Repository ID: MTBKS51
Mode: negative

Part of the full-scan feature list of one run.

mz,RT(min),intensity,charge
101.944,18.00,2.4e1,-
278.855,18.00,2.0e1,-
634.637,18.00,1.6e1,-
617.695,18.00,1.6e1,-
436.723,18.00,3.3e1,-
607.653,18.00,3.0e1,-
831.542,18.00,2.6e1,-
455.789,18.00,2.4e1,-
751.583,18.00,2.2e1,-
572.703,18.01,3.5e1,-
482.787,18.01,3.5e1,-
625.653,18.01,3.1e1,-
892.471,18.01,2.0e1,-
827.507,18.01,2.0e1,-
653.640,18.01,1.9e1,-
670.633,18.01,1.8e1,-
308.862,18.01,1.8e1,-
178.978,18.01,1.2e1,-
642.644,18.02,5.7e1,-
290.802,18.02,4.6e1,-
612.690,18.02,2.2e1,-
425.780,18.02,1.7e1,-
522.702,18.02,1.7e1,-
714.621,18.03,4.7e1,-
605.651,18.03,2.9e1,-
375.799,18.04,2.6e1,-
493.726,18.04,2.2e1,-
424.788,18.05,5.0e1,1
755.581,18.05,3.1e1,-
639.655,18.05,2.5e1,-
538.714,18.05,2.1e1,-
117.934,18.05,1.8e1,-
726.582,18.05,3.3e1,-
800.574,18.05,2.6e1,-
362.797,18.05,2.4e1,-
100.955,18.05,2.3e1,-
688.653,18.05,1.7e1,-
465.765,18.06,2.4e1,-
756.562,18.06,1.6e1,-
650.625,18.07,2.7e1,-
655.637,18.07,2.0e1,-
624.645,18.07,1.5e1,-
562.706,18.07,1.5e1,-
422.787,18.08,2.7e1,-
640.646,18.08,2.5e1,-
584.667,18.08,1.8e1,-
498.788,18.08,1.5e1,-
336.854,18.09,4.7e1,-
644.621,18.09,1.6e1,-
642.644,18.10,3.0e1,-
498.703,18.10,2.6e1,-
319.797,18.10,1.7e1,-
700.634,18.10,1.2e1,-
230.872,18.11,2.0e1,-
206.973,18.11,1.9e1,-
145.879,18.11,1.2e1,-
573.692,18.11,1.1e1,-
664.613,18.11,9.3e0,-
435.725,18.11,2.5e1,-
129.879,18.11,1.8e1,-
376.803,18.11,1.7e1,-
101.942,18.11,1.5e1,-
147.940,18.11,1.0e1,-
671.632,18.12,4.4e1,-
576.664,18.12,1.8e1,-
117.938,18.12,1.3e1,-
534.709,18.12,1.3e1,-
416.781,18.12,1.3e1,-
162.928,18.12,1.2e1,-
182.896,18.12,9.1e0,-
638.648,18.13,2.5e1,-
335.803,18.13,1.8e1,-
527.710,18.13,1.8e1,-
557.684,18.13,1.5e1,-
767.549,18.13,1.1e1,-
375.790,18.14,2.0e1,-
672.654,18.14,1.3e1,-
420.791,18.15,2.7e1,-
190.877,18.15,1.9e1,-
717.615,18.15,1.7e1,-
804.556,18.15,1.5e1,-
629.679,18.15,1.3e1,-
781.503,18.15,5.1e0,-
423.768,18.16,1.0e1,-
612.632,18.16,5.3e0,-
150.914,18.16,1.7e1,-
279.853,18.16,8.1e0,-
681.629,18.16,7.1e0,-
379.779,18.17,2.2e1,-
481.715,18.17,1.7e1,-
191.933,18.17,9.1e0,-
531.681,18.17,6.1e0,-
336.858,18.18,3.5e1,-
669.653,18.18,1.3e1,-
115.922,18.18,1.1e1,-
103.949,18.18,1.0e1,-
174.879,18.19,4.3e1,-
571.709,18.19,1.9e1,-
416.794,18.19,8.1e0,-
460.752,18.20,1.1e1,-
480.721,18.21,1.9e1,-
568.710,18.21,1.7e1,-
178.975,18.21,9.1e0,-
542.713,18.21,9.1e0,-
536.712,18.21,6.1e0,-
104.927,18.21,8.1e0,-
152.897,18.22,3.0e1,-
290.808,18.22,2.0e1,-
567.660,18.22,5.9e0,-
461.783,18.22,4.1e0,-
506.727,18.23,1.0e1,-
347.806,18.24,1.3e1,-
134.989,18.24,1.3e1,-
105.939,18.24,1.0e1,-
100.936,18.24,8.1e0,-
771.550,18.24,7.0e0,-
162.893,18.25,1.3e1,-
186.881,18.25,1.1e1,-
183.017,18.26,1.7e1,-
206.973,18.26,1.5e1,-
162.986,18.26,1.1e1,-
527.707,18.26,1.1e1,-
656.634,18.26,8.3e0,-
230.872,18.26,7.1e0,-
704.646,18.26,5.2e0,-
417.764,18.26,5.1e0,-
262.861,18.27,4.7e1,-
677.619,18.27,7.1e0,-
162.933,18.27,1.4e1,-
572.697,18.27,1.1e1,-
171.875,18.28,7.1e0,-
322.847,18.28,7.1e0,-
348.813,18.28,5.1e0,-
469.785,18.29,2.1e1,-
642.639,18.29,1.4e1,-
178.981,18.29,1.1e1,-
566.719,18.29,8.8e0,-
147.884,18.29,4.1e0,-
137.010,18.30,5.3e1,-
145.935,18.30,2.9e1,-
335.800,18.30,1.1e1,-
451.776,18.30,9.2e0,-
571.707,18.30,8.1e0,-
331.798,18.30,5.1e0,-
103.952,18.30,5.1e0,-
305.868,18.31,9.1e0,-
685.612,18.31,8.1e0,-
180.897,18.31,5.1e0,-
100.930,18.32,8.0e0,-
440.735,18.32,5.1e0,-
290.804,18.33,1.2e1,-
150.919,18.33,1.1e1,-
101.939,18.33,1.0e1,-
574.688,18.33,8.1e0,-
105.937,18.33,8.1e0,-
176.840,18.33,4.1e0,-
142.949,18.33,4.1e0,-
171.880,18.33,8.1e0,-
145.929,18.34,1.7e1,-
128.930,18.34,7.1e0,-
174.880,18.36,3.0e1,-
160.892,18.37,8.1e0,-
570.706,18.38,2.9e1,-
183.015,18.38,1.8e1,-
379.787,18.38,1.3e1,-
117.933,18.39,7.6e0,-
100.960,18.40,4.5e0,-
278.860,18.41,6.4e0,-
129.880,18.42,1.0e1,-
658.684,18.42,7.1e0,-
262.856,18.43,3.1e1,-
336.859,18.43,2.0e1,-
217.858,18.44,3.6e1,-
206.976,18.44,2.3e1,-
158.895,18.44,6.7e0,-
685.602,18.44,3.0e0,-
292.816,18.45,3.0e0,-
174.878,18.46,2.4e1,-
178.980,18.46,1.5e1,-
628.694,18.46,3.0e0,-
190.931,18.48,4.4e1,-
379.786,18.48,1.5e1,-
128.929,18.48,7.1e0,-
683.608,18.48,4.1e0,-
129.884,18.49,9.1e0,-
100.955,18.49,7.1e0,-
319.797,18.49,5.1e0,-
520.699,18.49,3.0e0,-
137.009,18.49,5.0e1,-
101.946,18.49,5.6e0,-
146.883,18.50,6.1e0,-
194.904,18.50,4.1e0,-
151.928,18.50,4.1e0,-
230.865,18.51,7.1e0,-
134.991,18.52,1.5e1,-
582.672,18.52,5.1e0,-
147.887,18.52,5.1e0,-
162.891,18.53,2.0e1,-
389.776,18.53,2.5e0,-
156.893,18.54,1.2e1,-
429.788,18.54,4.1e0,-
103.954,18.54,3.0e0,-
233.828,18.54,2.0e0,-
469.761,18.55,9.1e0,-
439.759,18.55,3.0e0,-
217.863,18.55,3.1e1,-
152.899,18.55,2.1e1,-
150.919,18.55,1.4e1,-
165.898,18.55,5.1e0,-
492.695,18.55,4.1e0,-
462.714,18.55,3.0e0,-
103.921,18.56,1.8e1,-
622.657,18.56,2.0e0,-
335.777,18.57,8.1e0,-
570.709,18.57,7.9e0,-
174.951,18.57,4.1e0,-
322.845,18.57,4.1e0,-
248.938,18.57,3.0e0,-
379.790,18.58,8.9e0,-
229.020,18.58,8.1e0,-
157.928,18.58,4.1e0,-
178.981,18.59,1.1e1,-
178.976,18.60,1.2e1,-
180.904,18.60,8.4e0,-
626.631,18.60,4.1e0,-
163.943,18.60,3.0e0,-
586.763,18.60,5.1e0,-
303.862,18.60,4.1e0,-
118.994,18.61,1.4e1,-
156.893,18.61,1.0e1,-
350.827,18.61,7.1e0,-
455.770,18.61,6.1e0,-
599.697,18.61,4.1e0,-
788.582,18.61,3.0e0,-
621.644,18.61,2.0e0,-
129.884,18.62,1.1e1,-
162.935,18.62,8.1e0,-
628.690,18.62,3.0e0,-
498.769,18.62,3.0e0,-
100.957,18.63,4.1e0,-
263.863,18.64,2.6e1,-
165.903,18.64,5.1e0,-
136.912,18.64,5.1e0,-
152.899,18.65,1.4e1,-
528.695,18.65,3.0e0,-
146.939,18.66,3.4e1,-
162.986,18.66,1.5e1,-
164.897,18.66,7.1e0,-
176.846,18.66,4.7e0,-
103.918,18.66,1.2e1,-
135.904,18.66,3.0e0,-
230.828,18.66,3.0e0,-
247.929,18.66,3.0e0,-
163.858,18.66,2.0e0,-
171.882,18.67,7.1e0,-
264.875,18.67,3.5e0,-
632.681,18.67,3.3e0,-
224.825,18.68,3.0e0,-
559.636,18.68,2.0e0,-
183.016,18.70,2.1e1,-
134.990,18.70,1.6e1,-
161.896,18.70,9.1e0,-
459.736,18.70,5.1e0,-
352.847,18.71,2.1e1,-
100.952,18.71,1.1e1,-
411.752,18.71,3.0e0,-
297.825,18.71,3.0e0,-
218.870,18.71,2.0e1,-
263.863,18.72,2.2e1,-
290.789,18.72,7.1e0,-
412.776,18.72,3.0e0,-
531.702,18.72,3.0e0,-
158.904,18.73,7.1e0,-
274.866,18.74,5.1e0,-
674.609,18.74,3.0e0,-
429.758,18.74,2.0e0,-
307.864,18.75,1.5e1,-
424.785,18.75,1.0e1,-
620.016,18.75,3.0e0,-
103.921,18.76,1.3e1,-
533.726,18.76,3.0e0,-
162.981,18.76,1.6e1,-
178.979,18.76,1.4e1,-
174.875,18.76,1.3e1,-
134.986,18.76,1.1e1,-
532.709,18.76,3.0e0,-
530.700,18.76,2.0e0,-
152.896,18.77,1.3e1,-
100.934,18.77,9.1e0,-
295.846,18.77,5.1e0,-
170.869,18.77,3.0e0,-
553.673,18.77,3.0e0,-
234.809,18.77,2.0e0,-
508.704,18.78,2.0e0,-
162.895,18.79,1.7e1,-
136.909,18.79,6.1e0,-
161.891,18.79,5.1e0,-
506.738,18.80,4.1e0,-
307.858,18.81,1.9e1,-
118.990,18.81,8.5e0,-
130.891,18.81,4.1e0,-
114.947,18.81,3.0e0,-
194.915,18.81,2.0e0,-
159.891,18.82,1.2e1,-
104.927,18.82,4.1e0,-
571.718,18.82,3.0e0,-
373.807,18.82,2.0e0,-
162.982,18.82,1.8e1,-
190.877,18.84,1.0e1,-
134.871,18.85,5.1e0,-
146.893,18.85,4.1e0,-
566.687,18.85,3.0e0,-
233.912,18.87,4.3e0,-
129.884,18.87,7.1e0,-
100.960,18.87,4.1e0,-
424.769,18.88,5.1e0,-
190.928,18.89,3.5e1,-
217.867,18.89,2.5e1,-
206.921,18.89,4.1e0,-
178.845,18.89,3.0e0,-
183.014,18.90,1.7e1,-
475.817,18.90,2.0e0,-
135.906,18.91,3.0e0,-
521.734,18.91,2.0e0,-
103.922,18.92,1.4e1,-
380.828,18.92,4.1e0,-
117.936,18.93,6.1e0,-
625.663,18.93,3.0e0,-
591.705,18.93,2.0e0,-
156.896,18.93,1.5e1,-
334.802,18.93,8.1e0,-
173.876,18.94,2.7e1,-
160.893,18.94,1.2e1,-
229.018,18.94,6.1e0,-
162.931,18.94,5.5e0,-
162.986,18.95,1.6e1,-
105.940,18.95,8.1e0,-
656.683,18.96,6.1e0,-
206.973,18.97,2.3e1,-
100.932,18.97,7.1e0,-
152.898,18.98,1.2e1,-
650.648,18.98,4.1e0,-
307.859,18.99,1.4e1,-
164.899,18.99,1.1e1,-
333.765,18.99,3.0e0,-
671.617,18.99,2.0e0,-
117.933,19.01,5.1e0,-
162.895,19.02,2.4e1,-
183.017,19.02,1.7e1,-
352.851,19.03,1.3e1,-
146.885,19.03,6.1e0,-
187.861,19.03,4.1e0,-
130.888,19.03,3.4e0,-
162.986,19.04,1.6e1,-
156.892,19.04,1.3e1,-
290.810,19.05,5.7e0,-
467.783,19.05,4.1e0,-
669.613,19.05,2.0e0,-
147.890,19.06,5.8e0,-
118.952,19.06,3.0e0,-
190.927,19.07,2.1e1,-
352.860,19.07,1.2e1,-
615.701,19.07,6.1e0,-
440.820,19.07,6.1e0,-
172.885,19.08,3.0e0,-
133.913,19.08,2.0e0,-
527.688,19.09,3.0e0,-
549.739,19.09,2.0e0,-
173.877,19.11,2.7e1,-
178.977,19.11,1.3e1,-
174.876,19.12,1.0e1,-
176.849,19.12,4.1e0,-
262.861,19.13,2.0e1,-
118.994,19.14,1.0e1,-
183.017,19.15,1.8e1,-
183.012,19.15,1.7e1,-
105.938,19.15,7.1e0,-
304.878,19.15,3.0e0,-
162.894,19.16,1.4e1,-
152.903,19.17,1.0e1,-
496.731,19.17,6.1e0,-
232.046,19.17,5.1e0,-
613.706,19.18,3.0e0,-
134.988,19.19,1.8e1,-
330.837,19.19,2.1e0,-
117.933,19.20,4.1e0,-
128.919,19.20,4.1e0,-
660.647,19.20,3.0e0,-
182.896,19.20,3.0e0,-
253.836,19.20,2.0e0,-
156.900,19.21,7.1e0,-
549.737,19.21,2.0e0,-
217.858,19.22,1.4e1,-
101.938,19.22,7.1e0,-
527.718,19.23,3.0e0,-
134.990,19.24,1.6e1,-
144.949,19.24,4.1e0,-
162.897,19.25,1.4e1,-
105.934,19.25,6.0e0,-
162.985,19.26,1.2e1,-
